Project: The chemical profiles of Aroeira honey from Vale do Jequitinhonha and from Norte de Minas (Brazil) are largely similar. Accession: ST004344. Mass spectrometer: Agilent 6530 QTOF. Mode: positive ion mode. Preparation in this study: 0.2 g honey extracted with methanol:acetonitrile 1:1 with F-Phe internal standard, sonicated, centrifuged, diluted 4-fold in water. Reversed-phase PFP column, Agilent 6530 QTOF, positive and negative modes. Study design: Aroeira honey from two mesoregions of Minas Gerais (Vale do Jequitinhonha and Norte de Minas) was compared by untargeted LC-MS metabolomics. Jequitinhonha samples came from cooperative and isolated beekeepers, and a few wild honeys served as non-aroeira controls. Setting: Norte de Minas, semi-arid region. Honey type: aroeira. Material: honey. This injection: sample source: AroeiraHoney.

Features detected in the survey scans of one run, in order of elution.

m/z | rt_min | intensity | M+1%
244.942 | 7.70 | 1.6e3 | -
196.098 | 7.70 | 1.5e3 | -
140.958 | 7.70 | 1.2e3 | -
105.070 | 7.71 | 4.1e3 | -
153.055 | 7.71 | 2.8e3 | -
275.104 | 7.71 | 1.4e3 | -
134.894 | 7.71 | 1.2e3 | -
329.174 | 7.71 | 1.2e3 | -
125.022 | 7.71 | 1.2e3 | -
238.143 | 7.72 | 1.9e3 | -
129.102 | 7.73 | 1.5e3 | -
107.073 | 7.74 | 2.0e3 | -
162.056 | 7.74 | 2.0e3 | -
368.102 | 7.74 | 1.2e3 | -
322.129 | 7.74 | 3.2e3 | -
126.950 | 7.74 | 1.5e3 | -
266.140 | 7.74 | 1.4e3 | -
360.106 | 7.77 | 4.2e3 | 22
529.153 | 7.77 | 3.8e3 | 27
309.097 | 7.77 | 2.7e3 | -
277.097 | 7.77 | 1.1e3 | -
146.060 | 7.78 | 1.6e3 | -
367.151 | 7.78 | 1.3e3 | -
360.151 | 7.78 | 1.1e3 | -
317.118 | 7.78 | 1.0e3 | -
290.139 | 7.78 | 1.0e3 | -
320.188 | 7.79 | 1.8e3 | -
351.080 | 7.79 | 1.4e3 | -
170.997 | 7.80 | 1.2e3 | -
130.028 | 7.80 | 1.0e3 | -
247.109 | 7.80 | 2.1e3 | -
234.111 | 7.80 | 1.1e3 | -
479.173 | 7.81 | 1.1e3 | -
253.106 | 7.82 | 1.5e3 | -
105.034 | 7.82 | 1.1e3 | -
319.130 | 7.83 | 2.4e3 | -
580.226 | 7.83 | 1.2e3 | -
425.196 | 7.83 | 1.1e3 | -
323.112 | 7.84 | 4.0e3 | 17
116.932 | 7.84 | 1.3e3 | -
306.155 | 7.84 | 1.3e3 | -
313.154 | 7.84 | 1.1e3 | -
337.140 | 7.85 | 3.4e3 | 31
275.111 | 7.85 | 2.3e3 | -
112.956 | 7.85 | 1.6e3 | -
175.085 | 7.85 | 1.1e3 | -
216.121 | 7.85 | 9.8e2 | -
157.077 | 7.85 | 3.5e3 | -
289.092 | 7.85 | 1.5e3 | -
320.185 | 7.86 | 4.1e3 | 14
259.163 | 7.86 | 3.1e3 | 21
158.060 | 7.86 | 1.6e3 | -
441.296 | 7.87 | 1.2e3 | -
363.120 | 7.87 | 1.1e3 | -
244.943 | 7.87 | 1.1e3 | -
303.145 | 7.89 | 1.7e3 | -
279.160 | 7.89 | 1.5e3 | -
353.303 | 7.89 | 1.5e3 | -
242.139 | 7.89 | 1.3e3 | -
124.038 | 7.89 | 1.2e3 | -
149.060 | 7.91 | 2.4e3 | -
315.156 | 7.91 | 1.5e3 | -
363.114 | 7.91 | 1.0e3 | -
231.121 | 7.93 | 2.7e3 | -
188.165 | 7.93 | 2.3e3 | -
144.066 | 7.93 | 2.1e3 | -
202.144 | 7.93 | 2.0e3 | -
479.168 | 7.93 | 1.8e3 | -
243.114 | 7.93 | 1.5e3 | -
158.060 | 7.93 | 1.0e3 | -
387.162 | 7.94 | 2.3e3 | -
245.129 | 7.94 | 1.5e3 | -
144.102 | 7.94 | 1.2e3 | -
142.124 | 7.94 | 1.0e3 | -
107.050 | 7.95 | 3.5e3 | -
120.057 | 7.95 | 1.9e3 | -
119.048 | 7.95 | 1.5e3 | -
123.044 | 7.95 | 1.1e3 | -
225.110 | 7.95 | 1.0e3 | -
371.167 | 7.95 | 1.0e3 | -
118.042 | 7.96 | 4.0e3 | -
240.061 | 7.96 | 3.4e3 | -
103.055 | 7.96 | 3.3e3 | -
234.045 | 7.96 | 2.5e3 | -
108.057 | 7.96 | 2.3e3 | -
138.094 | 7.96 | 2.1e3 | -
218.079 | 7.96 | 1.8e3 | -
391.209 | 7.96 | 1.6e3 | -
501.158 | 7.96 | 1.2e3 | -
349.141 | 7.96 | 1.1e3 | -
123.081 | 7.96 | 3.5e3 | -
331.136 | 7.96 | 1.8e3 | -
365.106 | 7.96 | 1.6e3 | -
367.149 | 7.96 | 1.4e3 | -
137.964 | 7.96 | 1.3e3 | -
314.159 | 7.96 | 1.2e3 | -
328.140 | 7.96 | 1.2e3 | -
147.044 | 7.96 | 1.0e3 | -
123.118 | 7.96 | 9.9e2 | -
360.106 | 7.97 | 4.1e3 | -
117.058 | 7.97 | 1.5e3 | -
425.197 | 7.97 | 1.3e3 | -
243.942 | 7.97 | 1.0e3 | -
166.958 | 7.98 | 1.5e3 | -
126.949 | 7.98 | 1.2e3 | -
323.159 | 7.99 | 1.9e3 | -
310.129 | 7.99 | 1.4e3 | -
122.970 | 7.99 | 1.0e3 | -
320.186 | 8.00 | 3.3e3 | 29
216.978 | 8.00 | 1.1e3 | -
254.093 | 8.01 | 3.3e3 | 24
143.034 | 8.01 | 1.8e3 | -
441.302 | 8.02 | 9.9e2 | -
272.093 | 8.03 | 3.9e3 | 23
232.132 | 8.03 | 2.3e3 | -
349.139 | 8.03 | 1.7e3 | -
228.102 | 8.03 | 9.8e2 | -
309.098 | 8.04 | 2.9e3 | -
307.098 | 8.04 | 1.4e3 | -
126.967 | 8.04 | 1.4e3 | -
165.056 | 8.04 | 1.4e3 | -
164.071 | 8.04 | 1.3e3 | -
217.104 | 8.04 | 1.3e3 | -
301.087 | 8.04 | 1.0e3 | -
100.957 | 8.05 | 2.3e3 | -
289.092 | 8.05 | 1.5e3 | -
529.203 | 8.05 | 1.3e3 | -
521.182 | 8.05 | 1.2e3 | -
367.149 | 8.05 | 1.2e3 | -
248.094 | 8.05 | 1.0e3 | -
351.080 | 8.06 | 1.8e3 | -
114.092 | 8.07 | 3.8e3 | -
469.132 | 8.07 | 2.3e3 | -
192.102 | 8.07 | 2.2e3 | -
167.036 | 8.07 | 1.7e3 | -
216.981 | 8.07 | 1.3e3 | -
258.076 | 8.07 | 1.1e3 | -
265.027 | 8.07 | 1.0e3 | -
121.029 | 8.08 | 3.1e3 | -
156.139 | 8.08 | 1.3e3 | -
202.144 | 8.08 | 1.2e3 | -
217.108 | 8.08 | 1.0e3 | -
178.087 | 8.09 | 2.9e3 | -
132.081 | 8.09 | 2.4e3 | -
150.090 | 8.09 | 1.3e3 | -
418.178 | 8.09 | 1.1e3 | -
279.163 | 8.09 | 1.1e3 | -
113.964 | 8.10 | 2.8e3 | -
315.157 | 8.10 | 2.1e3 | -
122.967 | 8.10 | 1.4e3 | -
170.994 | 8.10 | 1.3e3 | -
323.075 | 8.10 | 1.0e3 | -
347.129 | 8.10 | 1.0e3 | -
132.045 | 8.11 | 3.9e3 | -
227.126 | 8.11 | 2.0e3 | -
223.062 | 8.11 | 1.2e3 | -
273.181 | 8.12 | 1.3e3 | -
223.099 | 8.12 | 1.0e3 | -
167.032 | 8.12 | 1.3e3 | -
111.046 | 8.12 | 1.2e3 | -
407.095 | 8.12 | 9.9e2 | -
331.132 | 8.13 | 2.8e3 | -
303.146 | 8.13 | 1.2e3 | -
194.118 | 8.13 | 1.1e3 | -
325.272 | 8.13 | 1.0e3 | -
257.092 | 8.14 | 2.5e3 | 29
135.080 | 8.15 | 2.4e3 | -
266.139 | 8.15 | 2.0e3 | -
320.186 | 8.16 | 2.3e3 | -
150.129 | 8.16 | 1.5e3 | -
144.080 | 8.17 | 2.4e3 | -
170.997 | 8.17 | 1.8e3 | -
273.120 | 8.17 | 1.4e3 | -
943.993 | 8.17 | 1.2e3 | -
360.107 | 8.17 | 1.2e3 | -
258.150 | 8.18 | 2.1e3 | -
165.055 | 8.18 | 1.2e3 | -
323.111 | 8.18 | 3.4e3 | 28
111.044 | 8.18 | 1.3e3 | -
140.959 | 8.18 | 1.2e3 | -
289.120 | 8.19 | 2.9e3 | -
303.141 | 8.19 | 1.7e3 | -
152.903 | 8.19 | 1.3e3 | -
122.059 | 8.19 | 1.2e3 | -
105.035 | 8.19 | 1.1e3 | -
371.169 | 8.20 | 2.2e3 | -
244.942 | 8.20 | 1.7e3 | -
103.054 | 8.20 | 1.7e3 | -
552.162 | 8.20 | 1.2e3 | -
325.127 | 8.21 | 2.6e3 | -
225.110 | 8.21 | 2.6e3 | -
347.123 | 8.21 | 1.9e3 | -
451.173 | 8.21 | 1.7e3 | -
124.040 | 8.21 | 1.2e3 | -
109.066 | 8.22 | 1.3e3 | -
123.099 | 8.22 | 1.3e3 | -
261.045 | 8.22 | 1.2e3 | -
329.171 | 8.23 | 2.0e3 | -
149.061 | 8.23 | 1.9e3 | -
217.105 | 8.23 | 1.1e3 | -
